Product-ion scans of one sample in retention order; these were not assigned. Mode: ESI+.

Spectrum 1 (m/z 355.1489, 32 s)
110.0595:53|117.0329:27|126.0559:42|
135.0438:143|136.0471:36|136.0756:128|
145.0286:168|163.0394:999|163.0701:36|
164.0455:78|164.0706:697|165.0747:33|
182.0813:247|302.0989:33

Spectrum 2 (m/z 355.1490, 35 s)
110.0608:58|117.0366:38|126.0585:36|
135.0440:89|136.0758:211|137.0784:38|
145.0288:80|163.0390:999|164.0425:133|
164.0703:871|165.0735:133|182.0808:366|
183.0822:44|301.1192:44|302.1006:35|
319.1325:41

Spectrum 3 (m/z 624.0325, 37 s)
289.9422:14|290.9270:11|331.9528:29|
351.9602:11|393.9686:33|413.9762:24|
415.9701:19|455.9830:25|475.9916:35|
477.9876:61|540.0046:126|541.0057:16|
558.0139:46|622.0283:999|624.0334:29

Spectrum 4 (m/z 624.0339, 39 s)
289.9424:16|291.9382:10|311.9472:13|
331.9524:26|351.9600:14|393.9698:39|
413.9765:23|415.9719:17|455.9850:35|
457.9806:13|475.9920:27|477.9880:64|
478.9908:11|540.0054:134|541.0042:16|
558.0148:46|622.0284:999|624.0338:20

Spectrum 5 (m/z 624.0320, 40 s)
269.9376:11|289.9418:13|290.9260:11|
331.9527:16|351.9577:13|393.9689:41|
413.9766:19|415.9724:21|455.9869:21|
475.9926:39|477.9872:59|540.0051:118|
541.0074:22|558.0150:49|622.0290:999|
624.0325:18

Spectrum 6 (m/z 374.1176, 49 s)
117.0332:35|135.0444:102|145.0295:109|
163.0386:999|164.0421:89|207.0538:49|
238.0398:28|317.1113:29|359.1222:32

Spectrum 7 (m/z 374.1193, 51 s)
117.0338:37|135.0443:102|136.0487:31|
145.0294:90|146.0328:33|163.0389:999|
164.0422:125|164.0693:32|165.0446:22|
192.0619:22|193.0725:22|204.0637:35|
207.0505:22|317.1089:23|341.0993:26|
359.1142:28

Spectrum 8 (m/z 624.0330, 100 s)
269.9351:10|287.9473:11|289.9420:13|
331.9522:24|351.9593:20|393.9691:35|
413.9766:32|415.9700:19|455.9860:31|
475.9915:33|477.9881:46|540.0042:140|
541.0077:19|558.0153:42|622.0291:999|
624.0322:22

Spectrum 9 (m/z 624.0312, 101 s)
125.9916:12|269.9370:11|289.9432:15|
329.9582:11|331.9543:24|351.9612:16|
393.9697:34|413.9764:27|415.9700:22|
455.9861:26|457.9845:11|475.9932:33|
477.9882:46|540.0054:132|541.0066:18|
558.0150:39|622.0287:999|624.0281:29

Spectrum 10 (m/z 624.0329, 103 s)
289.9438:14|290.9277:13|291.9376:11|
331.9535:26|351.9602:22|353.9538:12|
393.9701:49|413.9754:26|415.9707:21|
455.9866:26|457.9797:13|475.9926:35|
477.9885:51|540.0050:129|541.0068:15|
558.0144:49|622.0291:999|624.0315:21

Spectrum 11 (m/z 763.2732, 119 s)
163.0384:153|177.0564:47|377.0823:142|
409.1099:250|409.1820:999|410.1865:181|
411.1946:101|425.1468:46

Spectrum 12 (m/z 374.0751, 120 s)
124.9917:45|135.0450:134|145.0279:65|
163.0389:999|164.0405:55|167.0071:55|
170.9979:61|181.0462:45|185.0182:70|
194.9953:54|197.0406:95|203.0315:60|
213.0042:56|215.0507:128|218.9956:44|
237.0118:66|255.0174:50|273.0254:106|
329.1536:68|359.0748:64

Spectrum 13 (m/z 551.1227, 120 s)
119.0845:59|135.0423:57|137.0993:50|
145.0278:128|163.0390:999|164.0443:98|
207.1373:137|208.1433:53|213.0054:83|
374.0679:55|393.0465:104|405.0654:98|
411.0580:295|429.0691:148

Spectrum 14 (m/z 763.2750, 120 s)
163.0392:237|377.0827:101|407.0975:68|
409.1080:176|409.1821:999|410.1112:121|
410.1837:306|411.1902:68|412.1954:47

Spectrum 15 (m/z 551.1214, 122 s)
135.0438:44|135.1198:35|136.0491:42|
145.0281:83|149.0934:39|163.0391:999|
164.0415:123|207.1358:89|231.0149:38|
255.0159:42|273.0283:45|369.0480:58|
374.0764:54|393.0470:71|405.0693:83|
411.0587:129|429.0680:117

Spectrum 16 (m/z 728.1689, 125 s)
117.0320:22|135.0439:36|145.0265:21|
163.0384:489|164.0418:69|185.0228:19|
197.0425:32|215.0513:43|331.0800:26|
343.1297:15|355.1023:22|359.0706:41|
373.1824:43|374.0743:23|377.0838:999|
378.0864:144|387.0571:19|393.0459:19|
405.0696:17|411.0609:27|412.0679:15|
429.0717:23|585.1069:23

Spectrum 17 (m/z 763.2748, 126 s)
163.0395:169|185.0447:54|247.0565:64|
373.1836:43|377.0857:128|407.0925:64|
409.1077:317|409.1805:999|410.1114:109|
410.1851:200|411.1220:43|411.1876:77|
412.1965:41

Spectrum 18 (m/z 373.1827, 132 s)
133.1040:35|163.0387:111|177.0526:24|
191.1455:23|211.1299:28|329.1530:51|
330.1587:29|371.1668:53|373.1826:999

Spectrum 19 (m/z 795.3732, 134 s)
177.0502:13|203.0513:10|207.1362:20|
208.1429:11|247.0591:21|303.0470:12|
325.0269:11|331.1013:25|334.0629:11|
407.1546:10|409.1110:126|409.1823:999|
410.1134:23|410.1849:162|411.1168:11|
411.1915:27|425.1420:11|633.1397:40|
634.1398:17

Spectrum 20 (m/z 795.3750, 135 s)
203.0520:13|207.1427:11|229.1174:14|
247.0564:23|315.0504:13|407.1673:12|
409.1090:157|409.1826:999|410.1123:36|
410.1867:258|411.1904:63|412.1957:13

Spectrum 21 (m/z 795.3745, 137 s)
163.0363:99|185.0379:35|203.0513:49|
207.0617:36|247.0561:138|248.0634:39|
315.0555:34|399.1571:34|409.1085:694|
409.1818:999|410.1128:110|410.1863:204|
411.1954:114|412.1960:44|441.1697:45|
442.1813:38

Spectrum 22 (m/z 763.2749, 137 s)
163.0395:68|179.1028:54|203.0512:105|
229.1209:102|247.0571:111|373.1828:156|
374.1839:75|375.1956:71|377.0858:298|
387.1535:59|409.1091:551|409.1822:999|
410.1124:168|410.1875:168|411.1951:133|
412.1971:81

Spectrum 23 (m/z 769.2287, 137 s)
163.0389:77|207.1411:67|303.0495:326|
315.0493:999|316.0550:136|377.0847:84|
381.1488:77|383.1654:82|387.1586:51|
409.1114:160|409.1789:256|410.1115:52|
410.1935:51|411.1892:107|465.1011:138|
477.0973:67|623.1495:59

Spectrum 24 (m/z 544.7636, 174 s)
127.0404:69|133.0990:30|145.0494:70|
152.0690:35|163.0399:40|163.0596:34|
166.0865:61|173.0742:35|207.0640:43|
243.1377:31|251.1772:47|252.1804:35|
269.1884:75|309.1783:33|373.1418:30|
375.1228:31|389.1316:36|448.3402:66|
449.3428:35|455.1853:45|456.1862:39|
479.1353:42|500.3225:30|526.2148:36|
535.7552:194|536.2540:67|536.7578:52|
543.1954:64|543.2491:39|544.7647:999

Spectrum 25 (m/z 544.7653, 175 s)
97.0298:23|107.0847:30|115.0401:20|
127.0412:20|145.0499:26|154.0502:21|
157.0980:30|163.0588:29|166.0839:23|
168.0626:22|177.0512:27|204.0635:24|
251.1782:46|255.2105:29|259.0849:29|
269.1900:51|270.1912:23|273.2184:22|
287.1014:27|293.0854:28|314.1316:22|
381.1531:49|448.3397:97|449.3459:43|
455.1920:44|464.1827:54|473.7018:21|
479.1318:21|492.1728:29|493.1826:25|
500.3193:47|535.7599:107|536.2576:84|
536.7609:41|543.1942:22|544.7647:999

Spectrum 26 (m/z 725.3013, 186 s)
138.0912:222|166.0859:318|204.0644:217|
207.0656:80|212.0915:109|220.0950:112|
285.0851:47|301.1165:76|311.1007:48|
317.1118:50|319.1262:157|325.1151:53|
339.0968:930|340.0996:208|341.1104:77|
357.1089:189|369.1071:49|371.1230:999|
372.1265:236|460.1517:153|460.1802:124|
461.1819:74|476.1812:120|477.1827:76|
478.1597:54|492.1723:50|496.1697:179|
497.1705:76|504.1744:269|505.1787:117|
506.1838:116|528.1951:79|536.2023:160|
537.2060:69|553.1782:64|639.2370:54

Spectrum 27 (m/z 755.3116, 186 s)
147.0435:84|166.0871:55|182.0796:48|
204.0649:55|207.0650:142|220.0931:58|
224.0930:95|234.0764:86|234.1107:51|
242.1007:235|243.1118:67|315.0970:230|
347.1226:293|348.1268:55|367.0894:51|
368.0990:300|369.1076:999|370.1100:206|
387.1144:49|400.1245:265|401.1331:398|
402.1394:73|403.1441:52|476.1434:129|
506.1875:64|520.2071:96|534.1848:151|
535.1852:80|538.2172:85|566.2106:983|
567.2161:314|568.2179:70|598.2355:51|
627.2367:88|659.2630:53|738.4365:58

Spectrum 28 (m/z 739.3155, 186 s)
127.0407:21|133.1024:28|137.0964:27|
145.0486:24|147.0438:18|163.0400:19|
166.0842:23|175.0380:131|175.1482:16|
177.0563:18|191.1425:37|194.1021:17|
204.0657:34|207.0650:999|208.0688:142|
209.0657:25|209.1522:48|219.0636:18|
225.0770:35|235.0614:35|287.0927:18|
301.1161:20|319.1279:27|325.1089:18|
335.1211:19|341.1112:21|351.1055:78|
355.0909:19|368.0968:18|369.1162:241|
370.1174:52|373.1399:22|387.1138:26|
474.1826:18|502.1620:25|566.2134:26

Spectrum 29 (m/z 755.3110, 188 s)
138.0906:31|147.0441:54|166.0875:75|
192.1001:34|207.0645:44|220.0959:50|
224.0896:61|234.0764:71|234.1128:35|
242.1033:150|300.1196:68|315.0977:143|
316.0984:40|347.1228:227|348.1263:44|
367.0926:59|368.0994:287|369.1073:999|
370.1108:195|371.1165:61|387.1157:33|
399.1188:31|400.1257:325|401.1318:382|
402.1353:89|476.1428:52|502.1617:40|
506.1899:61|508.1678:32|520.2044:40|
534.1840:146|535.1852:58|538.2163:76|
566.2107:729|567.2137:298|568.2174:86

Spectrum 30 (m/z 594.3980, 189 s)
107.0872:37|114.0915:57|127.0360:40|
133.1000:33|140.1071:30|147.1161:42|
159.1181:38|161.1340:67|162.1297:32|
173.1315:38|175.0387:67|175.1485:41|
177.0538:36|207.0641:99|241.1934:30|
251.1728:39|253.1955:67|254.1940:49|
255.2099:386|256.2134:115|271.2044:64|
273.2205:49|287.0535:193|433.2553:30|
435.2743:186|436.2774:36|567.2696:32|
574.3705:113|575.3704:68|576.3878:802|
577.3899:261|578.3938:104|579.4124:38|
591.3735:31|592.3812:999|594.3968:902

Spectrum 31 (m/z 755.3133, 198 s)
138.0923:14|166.0864:34|220.0967:40|
234.1116:17|242.1019:17|315.0975:137|
316.1005:24|325.1172:21|339.0982:12|
341.1123:34|347.1235:173|348.1258:28|
368.1000:341|369.1080:999|370.1097:209|
371.1146:36|387.1179:27|399.1191:15|
400.1259:310|401.1334:397|402.1357:84|
476.1455:29|502.1562:24|506.1898:31|
508.1715:12|516.1746:12|534.1855:134|
535.1885:41|536.1932:13|538.2164:31|
539.2164:14|566.2125:648|567.2159:202|
568.2184:52|598.2386:22|599.2382:14

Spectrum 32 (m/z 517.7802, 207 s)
97.0293:39|114.0921:12|115.0394:53|
127.0397:47|133.0504:38|145.0502:150|
147.1176:11|161.1327:28|163.0605:118|
223.0602:12|241.0708:20|255.2110:82|
256.2144:18|259.0819:20|273.2213:30|
295.1021:33|398.3412:13|416.3533:999|
417.3555:252|418.3593:38|435.2718:20

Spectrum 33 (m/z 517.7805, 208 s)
97.0292:41|109.0283:10|114.0918:11|
115.0398:50|127.0396:53|133.0499:35|
145.0501:177|147.1173:12|161.1323:32|
163.0607:99|223.0606:14|241.0717:20|
255.2113:86|256.2142:17|259.0812:19|
273.2215:33|295.1026:28|325.1122:16|
398.3420:16|416.3531:999|417.3557:247|
418.3590:37|435.2737:20

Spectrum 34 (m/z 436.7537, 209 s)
97.0294:29|115.0398:27|127.0400:21|
133.0515:11|145.0493:59|146.0528:10|
147.1177:11|159.1174:10|161.1328:29|
163.0598:44|241.0706:11|255.2105:54|
273.2209:65|274.2246:14|398.3424:17|
414.3391:11|416.3527:999|417.3546:274|
418.3578:55

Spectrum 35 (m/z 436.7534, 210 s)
97.0289:35|109.0292:14|115.0400:29|
127.0391:29|133.0491:14|145.0500:84|
147.1159:15|161.1332:39|163.0602:71|
241.0721:14|255.2111:55|256.2138:22|
273.2216:37|274.2212:17|398.3404:16|
399.3372:24|414.3358:22|415.3376:16|
416.3528:999|417.3555:287|418.3590:41

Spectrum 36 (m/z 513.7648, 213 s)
97.0282:55|107.0850:20|114.0944:21|
115.0392:39|126.1304:28|127.0401:27|
133.0508:33|133.1021:25|135.1168:24|
145.0494:97|159.1161:20|161.1315:37|
163.0583:64|165.0908:24|173.1343:19|
193.0502:23|211.0580:29|223.0587:24|
229.0657:20|241.0717:32|255.2097:67|
259.0791:26|273.2186:32|295.0992:25|
398.3430:23|414.3349:40|416.3510:576|
417.3518:72|442.1990:145|442.7028:49|
447.7483:19|449.1247:35|504.7607:76|
505.2639:37|506.2542:24|513.7644:999

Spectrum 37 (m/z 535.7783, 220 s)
115.0416:62|145.0495:73|145.1002:63|
207.0654:113|255.2127:41|414.3342:138|
416.3514:62|430.3682:62|431.3719:42|
457.1997:111|526.7717:45|527.2706:54|
535.7779:999

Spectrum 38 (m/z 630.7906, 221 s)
109.1046:78|119.0839:83|135.1157:68|
145.0522:139|147.0445:65|147.1158:100|
159.1202:64|161.1335:238|162.1349:102|
175.0376:171|176.0414:80|207.0649:999|
208.0678:99|241.0703:63|253.1931:111|
255.2110:138|369.1158:144|414.3367:126|
416.3504:330|417.3524:139|479.1393:153|
560.2329:205|560.7415:133|578.3997:141|
621.7791:132|622.7870:160|623.2913:130|
623.7896:92|624.2891:85|630.7889:277

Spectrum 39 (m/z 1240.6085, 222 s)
97.0284:22|114.0922:28|121.1019:16|
124.1137:34|126.1287:49|145.0495:64|
147.0448:31|147.1170:46|159.1172:25|
161.1328:20|173.1321:20|175.0388:95|
207.0653:999|208.0678:120|255.2097:200|
256.2131:44|273.2215:67|274.2223:36|
285.2582:16|339.1077:16|369.1172:187|
370.1241:40|371.1203:16|380.3290:26|
398.3407:45|399.3429:18|416.3510:102|
417.3523:26|641.3303:45|642.3276:25|
784.4606:51|785.4655:28|1222.5992:39|
1223.5962:43|1224.6154:19|1240.6100:485

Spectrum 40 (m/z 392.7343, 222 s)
107.0858:15|114.0922:14|119.0500:65|
124.1119:17|126.1275:13|133.1011:16|
144.1405:11|145.1021:20|147.0447:155|
147.1171:27|148.0469:20|159.1167:19|
161.1324:75|162.1373:21|164.0477:12|
173.1311:19|175.0391:487|176.0429:39|
179.0705:12|207.0652:999|208.0683:96|
209.0705:21|255.2101:86|256.2140:22|
273.2205:108|274.2241:11|369.1177:21

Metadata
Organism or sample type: Solanum lycopersicum
Acquired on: maXis
Method: maXis QTOF, C18, positive mode
Material: wilted petiole
Project: 3D Nightshade MaXis
Repository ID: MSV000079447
